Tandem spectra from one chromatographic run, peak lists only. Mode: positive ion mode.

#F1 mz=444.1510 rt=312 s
- (166.0832 11)
- (186.9282 12)
- (193.1415 11)
- (253.0666 15)
- (272.9828 12)
- (275.0735 13)
- (365.0620 12)
- (379.0948 14)
- (380.0887 13)
- (381.0817 12)
- (382.1074 15)
- (401.1083 25)
- (407.1116 44)
- (408.1174 13)
- (417.1325 11)
- (419.1352 100)
- (420.1353 14)
- (421.1354 32)
- (424.1479 26)
- (437.1643 14)
- (442.1536 84)
- (444.1499 45)

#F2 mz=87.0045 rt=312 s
- (86.0055 48)
- (87.0041 100)
- (87.1041 23)

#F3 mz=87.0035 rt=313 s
- (86.0035 25)
- (86.8671 11)
- (86.9902 14)
- (87.0044 100)

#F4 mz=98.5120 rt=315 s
- (86.0052 4)
- (87.0045 73)
- (88.0082 3)
- (90.9476 11)
- (95.0110 6)
- (96.0093 100)
- (97.0102 10)

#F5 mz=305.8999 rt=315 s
- (83.0806 6)
- (107.0850 6)
- (130.9935 6)
- (162.8743 6)
- (198.8963 8)
- (201.8647 8)
- (208.8874 16)
- (213.8859 6)
- (215.8974 8)
- (219.0329 7)
- (224.9097 8)
- (226.8948 39)
- (227.8977 6)
- (236.8728 10)
- (252.8930 6)
- (253.8997 8)
- (254.8863 16)
- (264.8740 17)
- (276.8893 7)
- (282.8830 100)
- (284.8907 9)
- (296.9140 6)

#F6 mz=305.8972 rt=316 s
- (84.9599 8)
- (98.9834 10)
- (116.9987 8)
- (132.9720 11)
- (159.9684 8)
- (172.8663 9)
- (180.8954 13)
- (200.8638 10)
- (206.8891 9)
- (208.8827 11)
- (213.8866 11)
- (224.9011 9)
- (226.8942 64)
- (236.8769 16)
- (249.9136 9)
- (253.8833 15)
- (254.8881 11)
- (262.8866 8)
- (264.8734 16)
- (281.8656 11)
- (282.8825 100)
- (283.8878 20)

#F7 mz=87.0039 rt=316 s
- (85.0067 5)
- (87.0048 100)

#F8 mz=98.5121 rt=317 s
- (86.0064 3)
- (87.0044 66)
- (88.0056 4)
- (90.9469 11)
- (95.0122 3)
- (96.0090 100)
- (97.0088 10)

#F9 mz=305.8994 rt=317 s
- (173.8733 7)
- (190.8727 11)
- (208.8787 8)
- (209.8783 8)
- (210.9878 7)
- (215.9028 10)
- (218.8799 8)
- (226.8910 48)
- (235.8722 12)
- (238.8951 18)
- (253.8775 10)
- (254.8862 17)
- (255.0367 7)
- (256.8919 9)
- (264.8747 12)
- (272.9343 8)
- (276.8972 14)
- (281.8813 12)
- (281.9104 6)
- (282.8839 100)
- (283.8781 7)
- (298.0450 8)

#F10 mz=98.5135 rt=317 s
- (77.9992 4)
- (86.0059 3)
- (87.0045 79)
- (88.0041 3)
- (90.9469 5)
- (95.0116 5)
- (96.0094 100)
- (97.0104 9)

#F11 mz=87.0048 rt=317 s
- (84.5016 17)
- (87.0051 100)

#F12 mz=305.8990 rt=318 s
- (144.0115 8)
- (163.8915 7)
- (173.0942 7)
- (173.8683 7)
- (176.0732 7)
- (190.8699 8)
- (197.8913 8)
- (205.8587 7)
- (208.8863 17)
- (215.8978 11)
- (224.8943 9)
- (226.8935 59)
- (235.8943 8)
- (249.9099 9)
- (253.8841 25)
- (254.8908 27)
- (276.8930 8)
- (278.8975 11)
- (280.8864 9)
- (281.8771 12)
- (282.8847 100)
- (296.9011 8)

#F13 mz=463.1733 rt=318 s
- (162.9832 6)
- (189.0321 8)
- (195.0072 6)
- (207.0098 7)
- (217.0700 8)
- (258.9727 6)
- (265.1808 12)
- (336.8039 7)
- (395.0943 9)
- (397.1228 8)
- (414.3632 6)
- (417.1479 6)
- (426.2934 7)
- (435.1478 44)
- (436.1480 10)
- (438.1405 8)
- (439.1413 6)
- (440.1555 29)
- (456.1562 19)
- (457.1602 12)
- (458.1654 100)
- (459.1700 12)

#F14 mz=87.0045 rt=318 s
- (82.0008 7)
- (87.0043 100)

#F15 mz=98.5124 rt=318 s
- (77.9980 6)
- (87.0044 82)
- (90.9478 11)
- (95.0117 5)
- (96.0097 100)
- (97.0099 7)

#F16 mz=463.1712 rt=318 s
- (130.0743 8)
- (133.9755 10)
- (174.9896 7)
- (216.9957 7)
- (228.9958 7)
- (252.9780 8)
- (282.9658 7)
- (363.0638 9)
- (368.9219 8)
- (393.0973 8)
- (397.1091 7)
- (398.1244 7)
- (433.1436 7)
- (435.1460 21)
- (436.1572 17)
- (440.1565 71)
- (441.1631 8)
- (442.1614 20)
- (456.1575 13)
- (458.1647 100)
- (459.1717 31)
- (460.1718 12)

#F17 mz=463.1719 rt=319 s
- (189.0396 6)
- (217.0723 4)
- (248.0256 4)
- (254.9811 4)
- (258.9669 4)
- (397.1130 8)
- (417.1509 7)
- (420.1467 4)
- (422.1512 5)
- (435.1505 38)
- (436.1594 11)
- (438.1559 9)
- (439.1469 4)
- (440.1571 49)
- (441.1458 11)
- (441.1720 7)
- (442.1523 5)
- (456.1517 13)
- (457.1580 6)
- (458.1672 100)
- (459.1667 42)
- (460.1688 16)

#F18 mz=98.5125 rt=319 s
- (77.9998 8)
- (86.0064 8)
- (87.0045 94)
- (88.0051 4)
- (90.9466 8)
- (95.0118 4)
- (96.0096 100)
- (97.0092 8)

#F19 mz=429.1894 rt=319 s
- (111.9677 20)
- (113.9635 65)
- (131.9747 37)
- (160.9913 15)
- (283.1782 29)
- (285.0565 18)
- (301.1791 38)
- (302.1863 14)
- (381.0736 16)
- (383.1490 31)
- (384.1611 25)
- (401.1116 24)
- (401.1628 69)
- (402.1677 30)
- (405.1818 21)
- (406.1197 14)
- (406.1726 36)
- (415.1462 18)
- (424.1786 100)
- (426.1460 18)
- (426.1723 20)
- (427.1369 45)

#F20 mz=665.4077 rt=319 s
- (115.9575 8)
- (147.0350 8)
- (205.0156 12)
- (225.0665 9)
- (249.0424 10)
- (405.0415 8)
- (427.3173 9)
- (444.1530 8)
- (473.7133 10)
- (475.6798 8)
- (538.8512 8)
- (565.2878 9)
- (600.9860 24)
- (622.0266 11)
- (626.5720 11)
- (630.2086 8)
- (633.5337 9)
- (642.9583 10)
- (646.1384 11)
- (662.4197 9)
- (663.4370 17)
- (665.4088 100)

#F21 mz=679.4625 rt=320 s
- (115.9597 6)
- (245.1991 4)
- (258.9241 3)
- (264.8179 6)
- (277.2183 5)
- (336.9176 3)
- (341.2049 3)
- (348.1436 3)
- (380.7746 3)
- (396.1559 6)
- (430.8208 4)
- (530.1539 3)
- (549.0341 4)
- (564.8000 4)
- (608.8518 6)
- (611.6955 3)
- (618.3258 3)
- (636.0264 3)
- (639.3265 3)
- (675.9427 3)
- (677.4064 11)
- (679.4619 100)

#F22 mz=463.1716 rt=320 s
- (176.9984 4)
- (189.0361 3)
- (227.0487 3)
- (240.9620 4)
- (397.1163 6)
- (417.1411 6)
- (429.6735 3)
- (433.1406 5)
- (435.1505 34)
- (437.1463 4)
- (438.1502 8)
- (440.1540 37)
- (441.1576 8)
- (442.1514 3)
- (456.1520 5)
- (456.1628 6)
- (457.1634 5)
- (458.1020 3)
- (458.1664 100)
- (459.1707 21)
- (460.1659 9)

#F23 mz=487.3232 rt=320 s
- (185.0026 4)
- (195.0105 3)
- (381.0886 7)
- (383.0984 11)
- (384.1033 3)
- (401.1103 3)
- (403.1267 14)
- (419.1365 5)
- (421.1347 68)
- (422.1362 12)
- (424.1484 5)
- (426.1407 43)
- (427.1435 4)
- (442.1573 11)
- (443.1616 3)
- (444.1492 100)
- (445.1515 13)
- (447.1583 4)
- (449.1577 17)
- (467.1678 5)
- (485.3076 4)
- (487.3264 20)

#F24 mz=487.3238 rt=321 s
- (203.0506 3)
- (213.0362 3)
- (274.9659 3)
- (349.0393 4)
- (381.0787 8)
- (383.0985 12)
- (384.1043 3)
- (385.1160 3)
- (401.1077 4)
- (403.1230 13)
- (419.1425 5)
- (421.1343 55)
- (422.1417 5)
- (424.1468 4)
- (426.1403 40)
- (427.1368 5)
- (442.1566 11)
- (443.1529 4)
- (444.1501 100)
- (445.1562 12)
- (449.1581 14)
- (487.3237 12)

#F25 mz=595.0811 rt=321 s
- (406.9550 4)
- (493.0687 11)
- (494.0717 3)
- (505.0654 5)
- (511.0833 3)
- (521.0551 5)
- (531.0374 3)
- (547.0602 13)
- (548.0585 4)
- (549.0555 100)
- (550.0622 30)
- (551.0529 16)
- (570.0794 3)
- (572.0745 7)
- (573.0648 5)

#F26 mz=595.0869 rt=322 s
- (392.9391 4)
- (493.0658 14)
- (494.0683 4)
- (531.0415 4)
- (547.0582 14)
- (548.9999 3)
- (549.0546 100)
- (550.0577 29)
- (551.0563 7)
- (552.0471 3)
- (572.0685 6)
- (573.0696 5)

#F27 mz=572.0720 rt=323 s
- (107.0886 15)
- (133.0877 23)
- (171.1376 17)
- (254.8864 34)
- (264.8792 14)
- (481.9553 14)
- (497.2802 14)
- (498.2757 14)
- (527.1080 14)
- (529.0844 33)
- (530.5566 17)
- (531.5227 13)
- (541.0595 26)
- (547.0645 14)
- (548.0526 15)
- (549.0128 15)
- (549.0594 100)
- (550.0527 18)
- (551.0690 14)
- (564.0647 26)
- (567.0521 16)
- (569.2390 22)

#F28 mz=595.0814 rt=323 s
- (408.9816 3)
- (493.0649 19)
- (494.0662 4)
- (511.0717 4)
- (547.0572 10)
- (548.0804 3)
- (549.0530 100)
- (550.0583 33)
- (551.0547 12)
- (572.0682 12)

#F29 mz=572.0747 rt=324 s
- (103.0802 8)
- (133.0850 12)
- (171.1391 100)
- (172.1426 14)
- (173.1336 15)
- (175.1470 9)
- (244.1270 8)
- (248.0429 8)
- (252.9248 8)
- (254.1427 8)
- (294.0700 9)
- (365.0371 8)
- (493.0634 14)
- (495.9081 12)
- (497.2800 11)
- (511.0755 8)
- (528.8903 9)
- (531.2330 10)
- (538.0724 12)
- (548.0321 9)
- (549.0526 37)
- (569.3625 9)

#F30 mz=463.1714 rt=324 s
- (189.0361 3)
- (395.1030 3)
- (397.1160 9)
- (417.1428 4)
- (435.1505 37)
- (436.1521 10)
- (437.1500 4)
- (440.1561 40)
- (441.1580 13)
- (442.1555 4)
- (456.1674 5)
- (458.1664 100)
- (459.1696 24)
- (460.1644 17)

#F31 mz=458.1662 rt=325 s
- (171.1397 8)
- (232.9875 9)
- (237.0543 9)
- (351.2392 8)
- (383.0906 11)
- (395.1158 15)
- (397.1099 8)
- (403.1213 17)
- (413.2444 8)
- (421.1306 13)
- (422.1385 31)
- (432.6548 9)
- (433.1521 100)
- (433.6519 40)
- (434.1474 13)
- (435.1571 19)
- (438.1607 23)
- (444.1545 9)
- (445.1585 8)
- (455.1430 7)
- (456.1743 36)
- (458.1657 21)

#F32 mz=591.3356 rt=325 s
- (321.9520 2)
- (421.1339 3)
- (491.0700 4)
- (493.0687 7)
- (505.0632 4)
- (511.0735 4)
- (524.0801 3)
- (531.0371 8)
- (547.0574 17)
- (548.0548 3)
- (549.0539 76)
- (550.0561 4)
- (565.0840 3)
- (572.0699 9)
- (588.3367 3)
- (588.3936 3)
- (591.3359 100)

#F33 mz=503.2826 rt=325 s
- (187.0206 3)
- (189.0333 3)
- (199.0223 4)
- (395.0960 7)
- (397.1134 9)
- (399.1200 4)
- (417.1429 7)
- (433.1460 3)
- (435.1490 63)
- (436.1548 11)
- (437.1565 3)
- (438.1565 4)
- (440.1555 44)
- (441.1573 11)
- (456.1688 7)
- (457.1846 3)
- (458.1663 100)
- (459.1678 21)
- (460.1626 15)
- (463.1710 16)
- (464.1701 4)
- (503.2832 50)

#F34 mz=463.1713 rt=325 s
- (395.0995 4)
- (397.1129 6)
- (415.1271 4)
- (417.1378 6)
- (435.1504 41)
- (436.1530 10)
- (438.1577 3)
- (440.1572 50)
- (441.1585 15)
- (442.1554 4)
- (456.1710 6)
- (458.1663 100)
- (459.1676 26)
- (460.1679 16)
- (460.2602 6)

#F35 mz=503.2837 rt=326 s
- (203.0503 3)
- (395.1005 7)
- (397.1114 11)
- (399.1284 4)
- (415.1212 5)
- (417.1418 11)
- (422.1401 3)
- (433.1547 5)
- (435.1501 65)
- (436.1553 12)
- (437.1520 6)
- (440.1549 58)
- (441.1601 12)
- (456.1697 7)
- (458.0842 4)
- (458.1076 4)
- (458.1657 100)
- (459.1687 26)
- (460.1649 17)
- (463.1709 25)
- (464.1724 5)
- (503.2832 58)

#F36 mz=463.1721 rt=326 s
- (395.0999 3)
- (397.1098 7)
- (415.1242 4)
- (417.1390 6)
- (435.1496 44)
- (436.1495 10)
- (437.1520 5)
- (438.1554 3)
- (440.1561 45)
- (441.1602 11)
- (442.1581 4)
- (456.1698 6)
- (458.1661 100)
- (459.1691 21)
- (460.1703 14)
- (460.2607 3)

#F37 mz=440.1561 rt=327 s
- (160.9640 14)
- (171.1386 65)
- (172.1414 27)
- (180.9940 12)
- (205.0202 13)
- (211.1027 12)
- (213.9212 13)
- (308.9538 16)
- (381.2346 12)
- (397.1100 40)
- (399.1386 12)
- (401.1039 13)
- (407.4918 15)
- (415.1312 14)
- (416.1913 18)
- (416.3275 12)
- (417.1460 21)
- (433.1546 14)
- (433.7053 13)
- (435.1487 100)
- (436.1508 30)
- (440.1556 46)

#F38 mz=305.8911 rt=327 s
- (98.9828 6)
- (171.1375 10)
- (173.8738 9)
- (179.8825 13)
- (190.8715 19)
- (198.8981 8)
- (200.8776 7)
- (208.8815 12)
- (215.8991 6)
- (217.0825 6)
- (226.8925 30)
- (246.8640 10)
- (247.8525 6)
- (253.9053 8)
- (254.8865 10)
- (258.8702 7)
- (264.8683 11)
- (276.8961 16)
- (281.8750 12)
- (282.8832 100)
- (283.8863 10)
- (296.9063 6)

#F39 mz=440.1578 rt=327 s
- (115.0567 19)
- (131.0894 15)
- (151.9804 13)
- (161.9740 15)
- (171.1424 31)
- (187.0202 15)
- (251.0505 16)
- (315.2010 17)
- (351.0536 13)
- (378.8318 17)
- (381.2293 26)
- (395.0146 19)
- (396.9913 15)
- (397.1176 35)
- (398.1069 18)
- (413.1890 18)
- (415.1869 14)
- (416.1406 17)
- (420.2031 19)
- (435.1453 100)
- (438.2036 13)
- (440.1560 93)

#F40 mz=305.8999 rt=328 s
- (85.0567 5)
- (162.9684 5)
- (171.1401 15)
- (174.9654 8)
- (177.8643 6)
- (180.8836 9)
- (190.8731 9)
- (192.9763 13)
- (198.9005 6)
- (208.8865 9)
- (209.8821 7)
- (226.8929 36)
- (238.8903 6)
- (253.8822 19)
- (264.8717 14)
- (276.9027 11)
- (280.8840 15)
- (281.8728 12)
- (282.8831 100)
- (285.0215 8)
- (296.9012 6)
- (305.8974 6)

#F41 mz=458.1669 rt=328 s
- (109.1023 17)
- (115.9597 13)
- (143.0830 14)
- (192.9959 13)
- (235.0685 13)
- (246.8690 17)
- (306.1238 11)
- (367.1537 18)
- (375.0878 12)
- (395.1172 36)
- (415.1237 13)
- (421.1374 44)
- (422.1473 46)
- (430.6508 12)
- (433.1508 100)
- (434.1503 13)
- (435.1588 20)
- (436.1552 19)
- (438.1541 34)
- (439.7886 11)
- (456.1680 65)
- (458.1693 13)

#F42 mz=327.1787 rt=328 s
- (172.8638 3)
- (180.8886 4)
- (190.8727 12)
- (198.9000 3)
- (200.8681 4)
- (206.8868 3)
- (208.8831 19)
- (218.8687 4)
- (224.8985 9)
- (226.8934 54)
- (236.8743 4)
- (238.8940 7)
- (246.8605 4)
- (252.8894 3)
- (254.8875 15)
- (262.8780 4)
- (264.8726 22)
- (280.8882 18)
- (282.8833 100)
- (283.8847 4)
- (305.8974 8)
- (327.1783 12)

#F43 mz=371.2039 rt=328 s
- (156.9963 5)
- (163.1082 5)
- (196.9854 8)
- (206.0830 7)
- (215.8862 8)
- (222.0768 5)
- (233.1932 5)
- (237.0449 5)
- (237.0886 5)
- (259.0627 6)
- (260.0591 6)
- (290.0050 5)
- (310.9528 7)
- (312.8598 5)
- (346.0087 5)
- (348.2035 5)
- (348.8326 6)
- (349.1281 5)
- (353.8650 8)
- (369.0200 7)
- (369.1734 7)
- (371.2070 100)

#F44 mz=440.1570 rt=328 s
- (113.9651 46)
- (145.1028 15)
- (171.1418 21)
- (175.0209 18)
- (191.1474 25)
- (334.8781 21)
- (335.0282 31)
- (337.8030 23)
- (355.0553 15)
- (359.0662 27)
- (398.1217 19)
- (402.8787 22)
- (415.1217 31)
- (415.1928 24)
- (417.1348 17)
- (429.1504 20)
- (429.3237 20)
- (434.1511 18)
- (435.1478 100)
- (436.1544 26)
- (438.1638 33)
- (440.1553 56)

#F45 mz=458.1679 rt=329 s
- (192.9834 13)
- (197.0221 13)
- (202.9813 13)
- (211.0213 13)
- (240.9623 15)
- (252.9891 13)
- (335.0201 17)
- (343.0592 13)
- (383.0952 21)
- (395.1149 22)
- (397.1245 20)
- (406.7952 14)
- (410.0294 17)
- (410.6584 14)
- (423.1452 21)
- (431.1863 18)
- (432.6616 17)
- (433.1489 100)
- (435.1463 40)
- (438.1690 30)
- (451.1490 13)
- (456.1807 57)

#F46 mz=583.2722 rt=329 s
- (119.0802 13)
- (131.0856 27)
- (201.1624 17)
- (226.8887 13)
- (249.0422 17)
- (353.1858 12)
- (375.2254 13)
- (401.2293 13)
- (421.1453 16)
- (461.2419 20)
- (480.2604 15)
- (510.6902 13)
- (521.2733 35)
- (523.2466 13)
- (540.0186 16)
- (558.0179 15)
- (558.0480 24)
- (562.0635 12)
- (563.0724 25)
- (581.2282 21)
- (581.2923 99)
- (583.2758 100)

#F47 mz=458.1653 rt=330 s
- (131.0888 18)
- (239.0533 17)
- (313.0204 16)
- (393.1052 25)
- (395.1267 25)
- (397.1114 26)
- (403.1300 27)
- (410.1264 21)
- (415.1394 26)
- (419.1396 20)
- (421.1360 31)
- (422.1418 84)
- (423.6556 21)
- (431.1442 26)
- (433.1494 100)
- (433.6547 26)
- (434.1490 17)
- (435.1472 34)
- (438.1629 26)
- (440.1596 18)
- (456.1709 42)
- (458.1632 18)

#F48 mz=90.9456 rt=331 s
- (77.9999 6)
- (87.0046 100)
- (88.0054 40)
- (89.0005 6)
- (90.9478 13)

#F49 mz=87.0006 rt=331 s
- (77.0017 7)
- (87.0042 100)

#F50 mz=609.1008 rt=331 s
- (487.0602 3)
- (507.0815 13)
- (545.0589 9)
- (561.0745 13)
- (562.0741 5)
- (563.0720 100)
- (564.0691 33)
- (565.0717 14)
- (586.0899 6)
- (587.0815 3)
- (607.3592 3)

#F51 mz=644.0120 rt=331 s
- (87.0497 9)
- (145.1019 10)
- (171.1390 16)
- (239.1656 11)
- (249.0446 15)
- (262.8026 10)
- (272.1212 11)
- (298.8167 11)
- (312.8010 12)
- (313.8205 10)
- (592.9893 12)
- (598.1719 11)
- (607.1736 21)
- (607.6799 14)
- (614.9824 15)
- (616.9914 21)
- (620.9996 12)
- (632.9973 18)
- (634.6788 11)
- (634.9949 29)
- (641.8120 12)
- (644.0071 100)

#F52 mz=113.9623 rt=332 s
- (90.9477 100)
- (100.9432 12)
- (108.9580 32)
- (113.9634 88)

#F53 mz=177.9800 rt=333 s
- (74.9313 18)
- (119.0477 100)
- (121.0733 20)
- (126.9669 29)
- (130.9822 20)
- (131.9766 25)
- (134.9524 35)
- (145.9505 23)
- (150.9501 29)
- (154.9682 30)
- (158.9563 18)
- (160.9883 26)
- (162.9773 32)
- (168.9636 23)
- (175.9800 25)

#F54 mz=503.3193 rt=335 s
- (199.1700 1)
- (200.1718 1)
- (201.1665 1)
- (397.1109 3)
- (398.1270 1)
- (399.1274 1)
- (415.1335 1)
- (417.1397 3)
- (435.1495 14)
- (436.1519 3)
- (437.1524 1)
- (440.1570 11)
- (441.1595 2)
- (442.1605 1)
- (453.1649 1)
- (456.1693 1)
- (458.1652 20)
- (459.1676 5)
- (460.1701 3)
- (463.1723 4)
- (464.1723 1)
- (503.3189 100)

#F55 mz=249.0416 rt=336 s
- (85.1007 8)
- (116.9644 8)
- (132.9577 10)
- (134.0675 7)
- (134.9769 14)
- (160.9932 6)
- (161.0389 10)
- (165.8997 6)
- (168.0721 10)
- (176.9834 11)
- (178.9993 29)
- (182.0555 6)
- (182.9872 6)
- (184.9549 6)
- (199.1551 7)
- (205.0141 20)
- (208.0276 7)
- (216.0247 8)
- (221.0136 6)
- (223.0265 21)
- (227.8958 16)
- (249.0422 100)

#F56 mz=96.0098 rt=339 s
- (77.9995 15)
- (87.0042 69)
- (87.0949 6)
- (93.0364 3)
- (96.0098 100)

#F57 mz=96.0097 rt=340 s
- (77.9971 7)
- (86.0062 34)
- (87.0047 89)
- (87.1108 8)
- (88.0099 10)
- (88.9537 6)
- (89.0022 8)
- (90.9499 5)
- (92.9994 7)
- (94.0109 8)
- (96.0096 100)

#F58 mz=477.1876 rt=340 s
- (185.0047 4)
- (199.1669 9)
- (393.1020 4)
- (409.1120 5)
- (411.1285 17)
- (413.1491 4)
- (429.1399 5)
- (431.1553 9)
- (440.2428 4)
- (447.1585 9)
- (449.1671 59)
- (450.1687 11)
- (451.1608 8)
- (452.1598 4)
- (454.1710 47)
- (455.1739 16)
- (456.1617 5)
- (470.1728 7)
- (472.1807 100)
- (473.1859 28)
- (474.1863 14)
- (474.2833 10)

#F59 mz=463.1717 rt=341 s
- (203.0498 3)
- (395.1004 5)
- (397.1153 12)
- (398.1171 4)
- (415.1233 4)
- (417.1422 11)
- (422.1458 4)
- (433.1524 4)
- (435.1500 67)
- (436.1518 12)
- (437.1537 6)
- (438.1585 3)
- (440.1564 46)
- (441.1595 11)
- (442.1527 5)
- (456.1680 5)
- (458.1664 100)
- (459.1700 23)
- (460.1678 15)

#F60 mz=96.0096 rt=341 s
- (78.0001 12)
- (86.0073 23)
- (87.0039 100)
- (87.0819 8)
- (88.9523 6)
- (90.9452 5)
- (94.0109 5)
- (96.0096 92)

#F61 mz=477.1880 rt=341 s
- (162.9847 4)
- (185.0046 8)
- (213.0381 6)
- (227.0534 4)
- (292.9806 4)
- (407.1167 5)
- (411.1318 20)
- (412.1344 5)
- (413.1417 4)
- (429.1416 5)
- (431.1528 13)
- (440.2434 7)
- (447.1667 4)
- (449.1653 67)
- (450.1664 15)
- (451.1622 10)
- (454.1712 43)
- (455.1758 14)
- (470.1852 10)
- (472.1827 100)
- (473.1837 34)
- (474.1822 15)

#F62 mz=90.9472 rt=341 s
- (75.9956 4)
- (78.0653 5)
- (78.9990 4)
- (86.9781 6)
- (87.0037 100)
- (87.0825 6)
- (88.0045 79)
- (89.0015 13)
- (90.9473 21)

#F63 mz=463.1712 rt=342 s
- (199.0197 3)
- (203.0531 5)
- (395.0951 6)
- (397.1124 16)
- (398.1168 3)
- (399.1277 5)
- (415.1251 6)
- (417.1386 10)
- (418.1453 4)
- (428.6516 4)
- (433.1564 4)
- (435.1502 61)
- (436.1573 14)
- (437.1495 5)
- (440.1566 49)
- (441.1607 12)
- (442.1527 3)
- (456.1683 5)
- (458.1671 100)
- (459.1683 23)
- (460.1658 16)

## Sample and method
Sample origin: Homo sapiens
Mass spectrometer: maXis
Preparation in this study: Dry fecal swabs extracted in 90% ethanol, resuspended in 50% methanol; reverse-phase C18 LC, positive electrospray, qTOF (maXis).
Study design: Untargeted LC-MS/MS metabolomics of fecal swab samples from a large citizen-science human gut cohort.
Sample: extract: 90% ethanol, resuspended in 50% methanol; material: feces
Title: AmericanGut3K dataset
Tags: Fecal
MassIVE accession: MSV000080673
